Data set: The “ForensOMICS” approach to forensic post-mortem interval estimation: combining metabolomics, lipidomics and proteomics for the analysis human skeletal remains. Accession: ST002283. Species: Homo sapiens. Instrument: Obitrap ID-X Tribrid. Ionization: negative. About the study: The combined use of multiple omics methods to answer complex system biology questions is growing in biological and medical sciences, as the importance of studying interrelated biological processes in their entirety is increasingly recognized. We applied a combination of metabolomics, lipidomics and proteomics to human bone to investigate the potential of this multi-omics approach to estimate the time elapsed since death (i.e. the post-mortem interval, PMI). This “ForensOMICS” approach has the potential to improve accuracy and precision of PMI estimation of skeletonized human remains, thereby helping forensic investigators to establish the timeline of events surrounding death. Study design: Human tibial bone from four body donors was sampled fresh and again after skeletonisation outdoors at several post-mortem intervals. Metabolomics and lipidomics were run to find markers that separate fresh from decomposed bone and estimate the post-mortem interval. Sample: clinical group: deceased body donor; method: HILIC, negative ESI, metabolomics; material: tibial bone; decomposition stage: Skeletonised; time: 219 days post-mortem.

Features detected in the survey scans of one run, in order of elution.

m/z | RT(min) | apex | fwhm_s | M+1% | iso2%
674.479 | 4.38 | 3.7e4 | 3 | - | -
719.481 | 4.38 | 3.5e4 | 7 | - | -
821.702 | 4.38 | 2.9e4 | 7 | - | -
720.483 | 4.38 | 2.7e4 | 3 | - | -
882.543 | 4.38 | 2.7e4 | 4 | - | -
645.459 | 4.39 | 7.0e4 | 6 | 47 | -
1025.605 | 4.39 | 7.0e4 | 7 | - | -
1051.627 | 4.39 | 6.4e4 | 10 | - | -
561.486 | 4.39 | 5.7e4 | 56 | - | -
1035.632 | 4.39 | 4.7e4 | 5 | 77 | -
1047.702 | 4.39 | 3.2e4 | 13 | 62 | -
703.442 | 4.39 | 3.1e4 | 4 | - | -
559.518 | 4.39 | 2.9e4 | 8 | - | -
788.556 | 4.39 | 2.9e4 | 10 | - | -
1026.608 | 4.42 | 4.6e4 | 6 | 81 | -
789.537 | 4.42 | 3.6e4 | 6 | - | -
507.367 | 4.42 | 3.5e4 | 7 | - | -
1076.654 | 4.42 | 3.1e4 | 9 | - | -
756.560 | 4.43 | 1.0e5 | 7 | 63 | -
535.471 | 4.43 | 5.7e4 | 11 | - | -
1052.626 | 4.43 | 4.6e4 | 7 | - | -
459.325 | 4.45 | 1.4e5 | 6 | 44 | -
639.492 | 4.45 | 6.1e4 | 6 | - | -
1063.658 | 4.45 | 3.0e4 | 9 | 73 | -
789.571 | 4.45 | 1.1e5 | 12 | 56 | -
779.543 | 4.45 | 9.4e4 | 6 | - | -
1075.655 | 4.45 | 5.5e4 | 22 | - | -
1081.653 | 4.45 | 3.7e4 | 10 | 55 | -
611.498 | 4.45 | 3.1e4 | 5 | - | -
707.479 | 4.45 | 2.9e4 | 7 | - | -
661.466 | 4.45 | 2.8e4 | 6 | - | -
1049.629 | 4.46 | 1.3e5 | 7 | 70 | -
1053.632 | 4.46 | 8.3e4 | 10 | 51 | 43
903.548 | 4.46 | 5.6e4 | 6 | 71 | -
524.357 | 4.46 | 2.7e4 | 13 | - | -
398.370 | 4.47 | 5.6e4 | 23 | - | -
605.403 | 4.47 | 4.3e4 | 6 | 44 | -
665.485 | 4.47 | 3.9e4 | 6 | 42 | -
1111.641 | 4.47 | 3.0e4 | 3 | 91 | -
632.490 | 4.48 | 1.2e5 | 6 | 47 | -
